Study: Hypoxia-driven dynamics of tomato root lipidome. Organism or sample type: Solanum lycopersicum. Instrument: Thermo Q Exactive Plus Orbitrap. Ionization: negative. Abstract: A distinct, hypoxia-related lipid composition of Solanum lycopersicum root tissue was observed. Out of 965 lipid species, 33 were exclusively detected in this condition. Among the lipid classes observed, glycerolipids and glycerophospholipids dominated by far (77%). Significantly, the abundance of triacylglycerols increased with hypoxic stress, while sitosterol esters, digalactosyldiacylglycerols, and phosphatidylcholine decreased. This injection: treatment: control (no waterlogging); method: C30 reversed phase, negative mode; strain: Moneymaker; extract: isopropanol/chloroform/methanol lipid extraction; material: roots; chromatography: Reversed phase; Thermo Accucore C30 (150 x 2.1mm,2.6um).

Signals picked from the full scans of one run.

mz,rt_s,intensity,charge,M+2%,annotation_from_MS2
265.2917,69,7.3e5,-,-,
265.1710,69,6.2e5,-,-,
387.2867,69,5.9e5,-,-,
265.1479,70,4.0e8,1,4,
197.8072,70,1.2e7,-,-,
195.8102,70,9.6e6,1,-,
199.8043,70,5.8e6,-,-,
239.1287,70,2.8e6,1,-,
277.1843,70,2.2e6,-,-,
309.2073,70,1.6e6,1,-,
297.1531,70,1.3e6,-,-,
425.9896,70,1.2e6,-,-,
201.8014,70,1.2e6,-,-,
427.9858,70,9.4e5,-,-,
363.1154,70,8.1e5,-,-,
153.8675,70,7.7e5,-,-,
333.1356,70,6.8e5,-,-,
414.0759,70,6.6e5,1,-,
116.9057,72,1.4e7,-,-,
118.9028,72,1.3e7,1,36,
134.8934,72,4.4e6,-,-,
179.1069,72,2.4e6,1,-,
311.2230,72,1.7e6,1,-,
136.8904,72,1.3e6,-,-,
319.8171,72,9.3e5,-,-,
321.8140,72,9.3e5,-,-,
311.1688,73,2.0e6,1,-,
163.8393,73,8.7e5,-,-,
205.8391,73,8.2e5,-,-,
165.8364,73,7.9e5,-,-,
291.2002,73,7.8e5,-,-,
255.8223,73,7.5e5,-,-,
207.8362,73,7.5e5,-,-,
257.8192,73,7.0e5,-,-,
116.9195,76,1.6e6,-,-,
174.9552,76,8.0e5,1,-,
134.8938,78,1.3e6,-,-,
113.9249,78,6.4e5,-,-,
421.2267,78,6.3e5,1,-,
531.3030,84,9.2e5,1,7,
302.0464,84,8.0e5,1,-,
113.9249,89,1.0e6,-,-,
118.9228,91,6.2e5,-,-,
142.9278,92,9.6e5,-,-,
325.1843,92,8.6e5,1,7,
159.9746,92,8.1e5,-,-,
100.9245,92,6.3e5,-,-,
293.1793,94,5.8e7,1,4,
587.3657,94,6.1e5,1,-,
116.9271,97,1.1e7,-,-,
144.9222,99,2.2e7,-,-,
115.9193,99,2.0e7,1,6,
132.9222,99,6.5e6,-,-,
100.9321,99,4.3e6,-,-,
189.9203,99,3.6e6,-,-,
145.9225,99,2.5e6,1,2,
116.9195,99,2.3e6,1,-,
142.9278,99,1.1e6,-,-,
118.9227,99,8.6e5,-,-,
131.9144,99,6.2e5,-,-,
114.9327,99,5.7e5,-,-,
101.9323,99,5.7e5,1,-,
113.9249,104,9.4e5,-,-,
149.9357,104,8.0e5,-,-,
116.9271,108,9.4e6,-,-,
118.9229,108,7.7e5,-,-,
133.9223,108,7.0e5,-,-,
117.9350,108,6.3e5,-,-,
100.9245,108,5.8e5,-,-,
100.9322,119,2.9e6,-,-,
564.3307,121,1.3e6,1,-,LPC 18:2; C26H50NO7P [M+HCOO]-
113.9249,121,8.1e5,-,-,
118.9228,125,7.3e5,-,-,
476.2782,127,1.8e6,1,5,LPE 18:2; C23H44NO7P [M-H]-
149.9357,132,8.3e5,1,-,
113.9249,132,7.7e5,-,-,
118.9229,136,7.8e5,-,-,
257.9085,136,6.3e5,-,-,
100.9322,143,2.8e6,-,-,
193.9260,147,3.5e6,-,-,
142.9278,147,9.1e5,-,-,
149.9357,147,8.5e5,-,-,
192.9281,148,2.2e6,1,40,
113.9249,154,7.2e5,-,-,
142.9278,158,8.7e5,-,-,
540.3307,161,2.0e6,1,5,
173.9253,161,1.1e6,1,-,
113.9249,161,7.0e5,-,-,
100.9321,169,3.3e6,-,-,
452.2783,169,2.6e6,1,4,
142.9278,169,9.3e5,-,-,
113.9249,169,8.2e5,-,-,
118.9228,175,7.8e5,-,-,
573.3902,176,1.4e6,1,6,
100.9321,178,3.2e6,-,-,
113.9248,180,7.8e5,-,-,
485.3378,182,2.3e6,1,4,
321.2105,186,4.5e6,1,2,
100.9321,186,3.1e6,-,-,
303.8984,186,1.2e6,-,-,
